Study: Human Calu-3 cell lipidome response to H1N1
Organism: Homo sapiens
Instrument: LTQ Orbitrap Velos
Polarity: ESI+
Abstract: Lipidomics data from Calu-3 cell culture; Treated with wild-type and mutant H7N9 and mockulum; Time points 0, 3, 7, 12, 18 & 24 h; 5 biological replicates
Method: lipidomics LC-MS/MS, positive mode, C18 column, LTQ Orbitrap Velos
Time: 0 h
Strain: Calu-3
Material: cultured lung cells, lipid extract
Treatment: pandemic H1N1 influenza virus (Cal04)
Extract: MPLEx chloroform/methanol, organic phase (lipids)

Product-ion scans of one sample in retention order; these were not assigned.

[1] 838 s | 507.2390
mz,intensity
500.0311,302
499.3318,999
491.2562,890
490.1742,583
472.9372,100
465.2816,108
464.3886,142
453.2317,458
452.2337,261
450.1682,496
423.0045,170
421.1136,158
384.2120,150
368.0351,117

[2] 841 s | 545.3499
mz,intensity
528.5882,62
527.3735,999
526.6226,233
509.4908,61
501.0626,62
486.9321,57
486.1419,43
485.2853,86
472.3880,49
460.2222,61
404.4471,42
208.0200,36
185.0517,202
184.0265,729

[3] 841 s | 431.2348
mz,intensity
413.1715,45
375.1412,999
321.9576,31
320.8949,989
318.8777,458
210.9587,43
208.8724,107

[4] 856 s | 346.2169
mz,intensity
311.1920,614
233.0648,83
207.0842,999
205.1105,36

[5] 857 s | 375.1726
mz,intensity
375.1716,527
319.1091,999
263.0465,471

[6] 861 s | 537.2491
mz,intensity
416.0367,792
415.0395,174
360.0280,139
345.9753,235
344.9772,180
300.0617,999
299.0610,902
282.0511,763
281.0502,783
221.0841,123
167.0552,225
167.0103,152
150.0434,218
149.0446,834

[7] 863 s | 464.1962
mz,intensity
455.3262,174
447.2086,999
446.0855,742
433.1391,108
421.1892,84
409.1288,85
408.2212,360
405.4833,297
404.0524,85
371.3076,187
310.3302,87
270.2337,348
257.0402,97
171.1030,91

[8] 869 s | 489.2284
mz,intensity
480.8935,93
472.4684,75
471.3958,126
443.2682,111
433.2919,999
432.2556,267
431.2717,46
377.2957,50
376.1818,73

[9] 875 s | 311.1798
mz,intensity
293.2830,140
233.1159,451
219.1630,46
207.1502,999
205.0346,49
193.1244,36
181.1471,286
167.1165,66
129.0603,46
117.0236,50

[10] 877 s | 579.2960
mz,intensity
523.1565,75
515.3398,30
465.1792,880
433.1534,999
415.1427,36
409.1169,176
387.1923,660
377.0909,167
369.1806,63
359.0820,39
337.0249,43
331.1297,343
117.0099,261

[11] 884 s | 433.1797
mz,intensity
433.1854,999
377.0903,119
322.9160,36
321.0286,36
320.9197,41
212.9466,25
210.9498,229
208.9529,169
117.0100,33
98.9842,665

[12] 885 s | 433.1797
mz,intensity
433.1848,683
415.1519,269
377.0809,225
376.2127,58
337.1717,165
335.1797,42
322.8563,749
320.8804,999
318.8660,108
309.1949,73
273.1756,52
210.8741,86
208.8766,72
104.9882,75

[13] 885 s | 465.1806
mz,intensity
448.1720,53
434.1568,999
433.1537,57
410.1198,96
388.1960,558
378.0945,334
377.0907,121
370.1858,168
332.1334,933
331.1297,300
322.0317,54
321.0293,36
181.0257,48
117.0098,77

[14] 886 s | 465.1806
mz,intensity
434.1703,999
433.1348,75
410.1751,187
409.1078,51
388.1956,649
387.1727,50

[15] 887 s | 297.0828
mz,intensity
281.0196,751
280.0737,38
279.1749,999
261.2136,62
219.1088,233
169.1652,34

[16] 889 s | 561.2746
mz,intensity
544.3708,128
543.4833,103
501.1792,55
451.1555,999

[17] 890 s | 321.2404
mz,intensity
312.1160,48
304.1252,87
303.1826,999
293.0579,43
285.2467,93
279.1523,65
275.3344,122
260.9848,172
229.1881,45
210.9965,375
209.0543,215
201.1623,55
193.2076,49
191.0550,79

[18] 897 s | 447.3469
mz,intensity
431.1877,59
429.1727,144
415.2944,37
391.0989,999
335.1409,63
307.1355,62
289.1641,214
141.0807,127

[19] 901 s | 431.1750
mz,intensity
431.1743,999
375.1713,16
375.1120,39
335.1775,22
320.9195,22
319.0491,23
279.1144,38
271.2052,30
243.0177,27
223.0513,18
215.1425,15
210.9497,77
208.9528,155
98.9842,472

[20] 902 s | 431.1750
mz,intensity
413.1028,36
375.1273,327
335.1668,231
320.9043,999
318.9112,601
279.1028,37
271.2457,65
210.9020,48
208.9200,87

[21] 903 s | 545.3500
mz,intensity
503.6899,59
490.5686,60
457.1356,96
278.9810,55
262.9489,60
232.9641,51
185.0762,272
184.0729,999
105.1106,78
104.1070,288

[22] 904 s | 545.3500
mz,intensity
529.2515,72
528.3650,218
527.4360,999
526.4879,103
501.6126,103
500.3673,95
489.1296,167
487.3119,101
486.1877,100
485.1714,563
459.3129,105
407.4419,82
255.2219,85
184.0468,185

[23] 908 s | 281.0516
mz,intensity
264.0772,112
263.1913,999
253.1645,64
245.2029,177
239.2992,51
235.2520,60
225.0941,148
221.0638,84
197.2272,68
179.1782,39
169.1780,50
154.9419,157
148.9133,44
139.1649,43

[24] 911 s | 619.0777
mz,intensity
602.0473,436
601.0620,999
574.6508,129
573.4536,203
563.2247,83
559.4547,181
558.6625,84
555.7913,81
534.0398,146
531.5389,60
497.9302,71
447.2805,148
279.2136,84
155.1622,66

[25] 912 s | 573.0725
mz,intensity
564.2301,61
556.2910,108
555.4137,278
554.5543,103
528.3226,42
517.2477,56
513.3264,65
511.4155,54
510.7506,49
488.3206,42
447.3972,40
291.2366,39
185.0820,79
184.0065,999

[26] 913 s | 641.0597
mz,intensity
630.8719,136
624.4503,158
623.5519,999
622.6866,235
605.2162,176
596.9169,179
584.1955,183
583.0535,935
581.2488,165
569.2607,114
556.1569,339
542.9810,122
523.3109,117
313.2427,95

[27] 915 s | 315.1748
mz,intensity
297.1329,188
219.0605,37
195.0632,125
193.0369,183
117.0472,999

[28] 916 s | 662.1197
mz,intensity
547.0546,115
198.1121,999
170.1174,539

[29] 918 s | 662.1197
mz,intensity
644.2014,39
575.1233,36
198.0699,999
170.0571,225

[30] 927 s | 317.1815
mz,intensity
299.1129,304
271.1797,44
196.9940,56
196.0902,95
195.0386,212
194.0578,233
193.1086,80
122.1285,32
119.0382,237
118.0249,999
117.0136,910
